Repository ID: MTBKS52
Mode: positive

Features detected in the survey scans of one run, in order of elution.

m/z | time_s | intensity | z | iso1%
436.173 | 229 | 1.6e1 | - | -
600.118 | 229 | 2.0e1 | 2 | 66
685.063 | 229 | 1.3e1 | - | -
1217.206 | 230 | 5.2e1 | - | -
406.173 | 230 | 4.1e1 | - | -
924.132 | 230 | 2.4e1 | - | -
724.045 | 230 | 2.0e1 | - | -
925.626 | 230 | 1.3e1 | - | -
607.114 | 230 | 1.8e1 | - | -
1214.708 | 230 | 1.2e1 | - | -
683.088 | 231 | 2.6e1 | - | -
1185.257 | 231 | 2.4e1 | 1 | 62
585.166 | 231 | 5.0e1 | - | -
585.553 | 231 | 2.6e1 | - | -
111.017 | 232 | 3.0e1 | - | -
207.137 | 233 | 4.5e1 | - | -
445.108 | 233 | 2.3e1 | - | -
600.618 | 233 | 2.2e1 | - | -
1182.218 | 234 | 3.8e1 | - | -
591.611 | 234 | 2.6e1 | - | -
592.617 | 234 | 2.3e1 | 2 | 91
480.160 | 234 | 2.1e1 | - | -
307.108 | 235 | 3.9e1 | - | -
472.236 | 235 | 3.8e1 | - | -
757.181 | 235 | 2.4e1 | - | -
385.124 | 235 | 1.5e1 | - | -
667.083 | 236 | 3.5e1 | - | -
1274.225 | 236 | 6.8e1 | - | -
615.160 | 236 | 5.0e1 | - | -
633.141 | 236 | 4.2e1 | - | -
649.110 | 236 | 3.0e1 | - | -
663.075 | 236 | 2.0e1 | - | -
625.148 | 237 | 1.8e1 | - | -
436.184 | 237 | 1.5e1 | - | -
179.075 | 238 | 3.4e1 | - | -
105.034 | 238 | 1.4e1 | - | -
640.277 | 238 | 4.9e1 | - | -
158.007 | 238 | 2.6e1 | - | -
588.244 | 239 | 6.0e1 | - | -
111.984 | 239 | 1.7e1 | - | -
618.066 | 239 | 2.7e1 | - | -
422.159 | 239 | 1.8e1 | - | -
169.983 | 239 | 1.2e1 | - | -
597.151 | 240 | 2.3e1 | - | -
128.954 | 241 | 5.1e1 | - | -
186.957 | 242 | 3.2e1 | - | -
115.966 | 242 | 1.3e1 | - | -
177.055 | 242 | 3.1e1 | - | -
339.106 | 242 | 2.8e1 | - | -
483.131 | 243 | 4.3e1 | - | -
111.020 | 243 | 3.7e1 | - | -
574.239 | 243 | 2.7e1 | - | -
437.199 | 243 | 2.5e1 | - | -
452.232 | 243 | 2.8e1 | - | -
127.042 | 243 | 2.8e1 | - | -
163.064 | 243 | 1.5e1 | - | -
621.092 | 243 | 1.3e1 | - | -
1175.298 | 243 | 1.3e1 | - | -
619.074 | 244 | 6.8e1 | - | -
1182.723 | 244 | 1.6e1 | - | -
1978.062 | 244 | 2.8e1 | - | -
900.643 | 244 | 2.6e1 | - | -
708.060 | 244 | 2.3e1 | - | -
1717.410 | 244 | 2.0e1 | - | -
1465.271 | 244 | 1.5e1 | - | -
280.029 | 244 | 1.2e1 | - | -
587.136 | 245 | 6.8e1 | - | -
665.070 | 245 | 6.4e1 | - | -
1185.224 | 245 | 6.2e1 | - | -
1977.514 | 245 | 5.7e1 | - | -
568.308 | 245 | 4.9e1 | - | -
1153.278 | 245 | 3.5e1 | - | -
330.555 | 245 | 2.9e1 | 2 | 41
665.080 | 245 | 5.6e1 | 1 | 51
620.071 | 245 | 1.9e1 | - | -
591.602 | 246 | 6.3e1 | - | -
603.108 | 246 | 4.9e1 | 1 | 25
569.165 | 246 | 4.8e1 | - | -
1749.359 | 246 | 4.5e1 | - | -
1151.281 | 246 | 3.7e1 | - | -
593.607 | 246 | 2.4e1 | - | -
787.219 | 246 | 1.9e1 | - | -
528.041 | 246 | 1.7e1 | - | -
612.158 | 247 | 2.6e1 | - | -
1631.307 | 247 | 4.2e1 | - | -
329.066 | 248 | 4.8e1 | - | -
465.100 | 248 | 4.4e1 | - | -
563.207 | 248 | 4.3e1 | - | -
452.121 | 248 | 6.8e1 | - | -
950.117 | 248 | 6.2e1 | - | -
1067.178 | 248 | 5.7e1 | 1 | 54
449.616 | 248 | 5.1e1 | - | -
1035.211 | 248 | 2.0e1 | - | -
1037.211 | 248 | 1.4e1 | - | -
141.958 | 249 | 3.0e1 | - | -
159.107 | 249 | 2.3e1 | - | -
128.950 | 250 | 3.9e1 | - | -
330.545 | 250 | 3.0e1 | - | -
111.987 | 250 | 1.6e1 | - | -
331.557 | 250 | 1.5e1 | - | -
619.074 | 251 | 5.9e1 | - | -
592.111 | 251 | 5.6e1 | 2 | 64
1130.318 | 251 | 4.7e1 | - | -
1747.385 | 251 | 2.7e1 | - | -
568.845 | 251 | 1.6e1 | - | -
1186.242 | 251 | 1.5e1 | - | -
310.033 | 251 | 1.6e1 | - | -
611.163 | 252 | 5.4e1 | - | -
159.102 | 252 | 6.1e1 | - | -
130.969 | 252 | 5.0e1 | - | -
113.967 | 252 | 4.8e1 | - | -
700.361 | 252 | 1.5e1 | - | -
757.219 | 253 | 3.0e1 | - | -
186.961 | 253 | 2.8e1 | - | -
130.966 | 253 | 4.6e1 | - | -
128.954 | 253 | 4.4e1 | - | -
577.149 | 253 | 2.2e1 | - | -
566.366 | 253 | 1.9e1 | - | -
177.059 | 253 | 1.8e1 | - | -
1080.196 | 254 | 4.3e1 | - | -
533.079 | 254 | 2.0e1 | - | -
343.085 | 255 | 6.8e1 | - | -
516.032 | 255 | 5.2e1 | - | -
562.034 | 255 | 4.5e1 | - | -
557.053 | 255 | 3.7e1 | - | -
279.538 | 255 | 1.7e1 | - | -
495.111 | 255 | 5.4e1 | - | -
517.040 | 255 | 4.3e1 | - | -
485.113 | 255 | 4.2e1 | - | -
949.186 | 255 | 1.9e1 | - | -
111.982 | 256 | 1.7e1 | - | -
112.016 | 256 | 1.4e1 | - | -
141.959 | 256 | 2.3e1 | - | -
617.147 | 257 | 6.1e1 | - | -
599.572 | 257 | 2.8e1 | - | -
1785.475 | 258 | 4.8e1 | - | -
325.041 | 258 | 2.8e1 | - | -
1228.278 | 258 | 1.6e1 | - | -
552.313 | 258 | 7.0e1 | - | -
1836.386 | 258 | 5.8e1 | - | -
529.041 | 258 | 4.8e1 | - | -
1060.509 | 258 | 3.6e1 | - | -
1214.282 | 258 | 2.4e1 | - | -
595.396 | 259 | 2.7e1 | - | -
646.072 | 259 | 1.3e1 | - | -
317.057 | 259 | 4.9e1 | - | -
113.964 | 261 | 4.8e1 | - | -
611.167 | 261 | 3.7e1 | - | -
112.017 | 261 | 1.4e1 | - | -
535.144 | 261 | 7.0e1 | - | -
359.233 | 261 | 1.7e1 | - | -
411.079 | 263 | 6.0e1 | - | -
439.138 | 263 | 2.1e1 | - | -
593.143 | 263 | 3.8e1 | - | -
808.161 | 263 | 2.2e1 | - | -
633.241 | 263 | 2.1e1 | - | -
427.032 | 264 | 6.3e1 | - | -
577.153 | 264 | 5.9e1 | - | -
756.178 | 264 | 3.5e1 | - | -
492.118 | 264 | 5.0e1 | - | -
337.093 | 264 | 3.1e1 | - | -
207.140 | 265 | 5.4e1 | - | -
841.119 | 265 | 4.6e1 | - | -
421.069 | 265 | 2.2e1 | - | -
495.248 | 265 | 1.6e1 | - | -
189.134 | 265 | 1.6e1 | - | -
464.128 | 266 | 5.4e1 | - | -
483.240 | 266 | 5.4e1 | - | -
1303.268 | 266 | 4.6e1 | - | -
820.207 | 266 | 3.7e1 | - | -
802.182 | 266 | 2.7e1 | - | -
842.119 | 266 | 2.5e1 | - | -
804.092 | 268 | 4.2e1 | 3 | 132
155.035 | 268 | 3.9e1 | - | -
248.974 | 268 | 3.3e1 | - | -
433.130 | 268 | 2.6e1 | - | -
609.190 | 268 | 7.2e1 | - | -
610.181 | 268 | 2.7e1 | - | -
145.930 | 268 | 1.3e1 | - | -
577.153 | 269 | 7.3e1 | - | -
737.411 | 269 | 7.0e1 | - | -
186.957 | 269 | 3.7e1 | - | -
141.960 | 269 | 2.9e1 | - | -
110.017 | 269 | 1.6e1 | - | -
737.741 | 269 | 3.7e1 | - | -
111.019 | 270 | 3.6e1 | - | -
451.148 | 270 | 1.9e1 | - | -
738.071 | 270 | 1.7e1 | - | -
771.222 | 271 | 3.5e1 | - | -
621.207 | 271 | 1.2e1 | - | -
405.124 | 271 | 6.5e1 | - | -
801.219 | 271 | 4.2e1 | - | -
111.984 | 271 | 2.2e1 | - | -
130.008 | 272 | 1.5e1 | - | -
689.212 | 272 | 1.9e1 | - | -
201.124 | 272 | 1.8e1 | - | -
169.981 | 272 | 1.3e1 | - | -
640.169 | 275 | 3.5e1 | - | -
313.073 | 275 | 3.1e1 | - | -
532.032 | 275 | 4.0e1 | - | -
455.100 | 275 | 3.4e1 | - | -
145.049 | 275 | 1.7e1 | - | -
386.109 | 276 | 4.1e1 | - | -
611.169 | 277 | 4.6e1 | - | -
143.122 | 277 | 2.1e1 | - | -
158.002 | 277 | 2.7e1 | - | -
107.069 | 277 | 2.5e1 | - | -
356.233 | 278 | 6.4e1 | 1 | 22
370.244 | 278 | 5.2e1 | - | -
566.150 | 278 | 1.8e1 | - | -
234.088 | 279 | 2.3e1 | - | -
115.966 | 279 | 1.6e1 | - | -
758.185 | 280 | 6.9e1 | - | -
520.192 | 280 | 6.3e1 | - | -
128.953 | 280 | 5.6e1 | - | -
742.184 | 280 | 3.2e1 | - | -
609.170 | 281 | 5.0e1 | - | -
788.221 | 281 | 3.6e1 | - | -
360.213 | 281 | 2.2e1 | - | -
147.044 | 282 | 3.9e1 | - | -
344.247 | 282 | 1.7e1 | - | -
500.040 | 282 | 6.4e1 | - | -
501.042 | 282 | 6.1e1 | - | -
503.050 | 282 | 1.5e1 | - | -
945.174 | 282 | 1.2e1 | - | -
271.541 | 283 | 2.1e1 | - | -
351.086 | 283 | 7.5e1 | 1 | 26
469.110 | 283 | 6.8e1 | - | -
393.096 | 283 | 2.7e1 | - | -
432.128 | 283 | 1.4e1 | - | -
1408.272 | 284 | 4.2e1 | - | -
1047.595 | 285 | 2.1e1 | - | -
757.208 | 285 | 1.8e1 | - | -
699.061 | 286 | 4.3e1 | - | -
158.001 | 286 | 2.8e1 | - | -
113.965 | 287 | 6.0e1 | - | -
578.161 | 287 | 4.7e1 | - | -
154.990 | 287 | 2.1e1 | - | -
596.157 | 288 | 3.6e1 | - | -
186.958 | 288 | 3.7e1 | - | -
177.056 | 288 | 3.5e1 | - | -
112.017 | 289 | 1.6e1 | - | -
169.977 | 289 | 1.8e1 | - | -
145.929 | 289 | 1.2e1 | - | -
207.065 | 290 | 4.3e1 | - | -
141.959 | 290 | 3.7e1 | - | -
110.018 | 290 | 1.4e1 | - | -
579.178 | 290 | 1.4e1 | - | -
182.975 | 291 | 1.3e1 | - | -
976.250 | 291 | 5.9e1 | - | -
571.078 | 291 | 3.3e1 | - | -
479.542 | 291 | 1.6e1 | - | -
112.013 | 291 | 1.4e1 | - | -
1295.349 | 292 | 5.6e1 | - | -
1007.208 | 292 | 4.7e1 | - | -
357.101 | 292 | 4.3e1 | - | -
860.119 | 292 | 4.1e1 | - | -
381.097 | 292 | 2.4e1 | - | -
1271.236 | 292 | 2.2e1 | - | -
1301.249 | 292 | 2.6e1 | - | -
147.044 | 292 | 2.0e1 | - | -
1512.387 | 293 | 2.2e1 | - | -
546.032 | 293 | 3.1e1 | - | -
565.155 | 294 | 3.9e1 | - | -
546.044 | 294 | 2.7e1 | - | -
363.068 | 294 | 2.3e1 | - | -
809.158 | 294 | 2.2e1 | - | -
1595.344 | 294 | 5.3e1 | - | -
827.148 | 294 | 3.4e1 | - | -
413.068 | 295 | 2.7e1 | - | -
595.161 | 295 | 7.1e1 | - | -
509.126 | 295 | 5.6e1 | - | -
177.054 | 295 | 5.3e1 | - | -
656.179 | 296 | 7.2e1 | - | -
364.223 | 296 | 4.6e1 | - | -
449.128 | 296 | 1.5e1 | - | -
641.176 | 296 | 2.4e1 | - | -
366.198 | 296 | 1.5e1 | - | -
624.267 | 297 | 2.7e1 | - | -
516.164 | 298 | 2.8e1 | - | -
567.165 | 298 | 5.5e1 | - | -
495.130 | 298 | 4.3e1 | - | -
182.192 | 299 | 6.2e1 | - | -
355.121 | 299 | 5.8e1 | - | -
580.181 | 299 | 4.5e1 | - | -
145.929 | 299 | 1.7e1 | - | -
548.049 | 299 | 1.4e1 | - | -
186.961 | 299 | 3.9e1 | - | -
325.107 | 299 | 1.6e1 | - | -
130.968 | 300 | 6.2e1 | - | -
347.075 | 300 | 6.0e1 | - | -
169.977 | 300 | 1.6e1 | - | -
113.965 | 300 | 6.1e1 | - | -
100.509 | 301 | 1.3e1 | - | -
510.231 | 302 | 6.6e1 | - | -
189.090 | 302 | 5.8e1 | - | -
169.124 | 302 | 7.3e1 | - | -
193.088 | 302 | 1.7e1 | - | -
471.089 | 303 | 6.0e1 | - | -
127.039 | 303 | 3.3e1 | - | -
169.982 | 303 | 1.6e1 | - | -
269.176 | 304 | 3.1e1 | - | -
565.160 | 304 | 2.9e1 | - | -
907.254 | 304 | 1.7e1 | - | -
451.138 | 305 | 3.5e1 | - | -
937.262 | 305 | 3.2e1 | - | -
111.982 | 306 | 2.0e1 | - | -
171.994 | 306 | 1.4e1 | - | -
456.247 | 306 | 7.1e1 | - | -
145.050 | 306 | 6.9e1 | - | -
369.083 | 306 | 5.2e1 | - | -
177.057 | 306 | 4.3e1 | - | -
479.125 | 307 | 7.3e1 | - | -
158.003 | 307 | 2.4e1 | - | -
595.173 | 307 | 5.0e1 | - | -
271.087 | 307 | 4.2e1 | - | -
552.249 | 307 | 3.5e1 | - | -
623.153 | 307 | 2.2e1 | - | -
878.228 | 308 | 1.6e1 | - | -
133.104 | 309 | 5.1e1 | - | -
371.204 | 309 | 2.9e1 | - | -
115.965 | 309 | 2.0e1 | - | -
186.956 | 310 | 4.3e1 | - | -
477.133 | 311 | 3.5e1 | - | -
111.988 | 311 | 1.9e1 | - | -
154.988 | 311 | 1.3e1 | - | -
297.221 | 312 | 4.6e1 | - | -
907.248 | 312 | 3.4e1 | - | -
578.132 | 312 | 5.7e1 | - | -
730.217 | 312 | 3.0e1 | - | -
433.259 | 312 | 2.3e1 | - | -
775.210 | 312 | 2.2e1 | - | -
770.226 | 312 | 2.2e1 | - | -
110.019 | 312 | 1.4e1 | - | -
700.274 | 312 | 1.3e1 | - | -
477.288 | 313 | 6.9e1 | - | -
504.192 | 313 | 6.4e1 | - | -
325.136 | 313 | 6.1e1 | - | -
938.269 | 313 | 3.8e1 | - | -
343.120 | 313 | 2.0e1 | - | -
451.141 | 313 | 6.6e1 | - | -
531.148 | 313 | 1.6e1 | - | -
209.153 | 314 | 6.1e1 | - | -
778.256 | 314 | 2.9e1 | - | -
777.230 | 314 | 2.3e1 | - | -
509.160 | 315 | 6.8e1 | - | -
141.963 | 315 | 4.6e1 | - | -
581.130 | 315 | 2.3e1 | - | -
559.117 | 315 | 2.7e1 | - | -
186.958 | 316 | 3.9e1 | - | -
111.985 | 317 | 2.2e1 | - | -
169.975 | 317 | 1.7e1 | - | -
114.972 | 317 | 1.3e1 | - | -
355.110 | 318 | 1.2e1 | - | -
731.252 | 318 | 4.8e1 | - | -
1242.362 | 318 | 4.2e1 | - | -
748.258 | 318 | 3.4e1 | - | -
383.146 | 318 | 2.9e1 | - | -
767.293 | 318 | 2.2e1 | - | -
593.062 | 318 | 2.1e1 | - | -
112.019 | 318 | 1.5e1 | - | -
492.124 | 319 | 7.2e1 | - | -
757.192 | 319 | 2.9e1 | - | -
525.126 | 319 | 2.5e1 | - | -
143.959 | 319 | 1.2e1 | - | -
955.244 | 319 | 4.5e1 | - | -
114.969 | 319 | 1.3e1 | - | -
207.062 | 320 | 1.9e1 | - | -
948.466 | 320 | 1.7e1 | - | -
133.102 | 321 | 7.3e1 | - | -
171.996 | 322 | 1.3e1 | - | -
667.147 | 322 | 6.6e1 | - | -
195.141 | 322 | 2.5e1 | - | -
177.053 | 323 | 4.3e1 | - | -
595.146 | 323 | 2.7e1 | - | -
331.087 | 323 | 2.8e1 | - | -
130.011 | 323 | 1.3e1 | - | -
110.019 | 323 | 1.3e1 | - | -
837.372 | 324 | 1.4e1 | - | -
127.037 | 325 | 1.4e1 | - | -
158.004 | 325 | 2.9e1 | - | -
503.171 | 326 | 2.9e1 | - | -
112.958 | 326 | 1.5e1 | - | -
113.966 | 327 | 6.7e1 | - | -
128.952 | 327 | 6.7e1 | - | -
303.090 | 327 | 1.6e1 | - | -
141.964 | 328 | 5.1e1 | - | -
393.101 | 328 | 2.8e1 | - | -
169.980 | 328 | 2.2e1 | - | -
659.196 | 329 | 7.3e1 | - | -
128.950 | 329 | 5.3e1 | - | -
111.985 | 329 | 2.5e1 | - | -
711.193 | 329 | 2.9e1 | - | -
741.204 | 330 | 5.8e1 | - | -
141.959 | 330 | 3.6e1 | - | -
742.188 | 330 | 3.3e1 | - | -
509.138 | 330 | 4.5e1 | - | -
175.152 | 330 | 3.1e1 | - | -
522.133 | 331 | 2.3e1 | - | -
331.083 | 331 | 6.9e1 | - | -
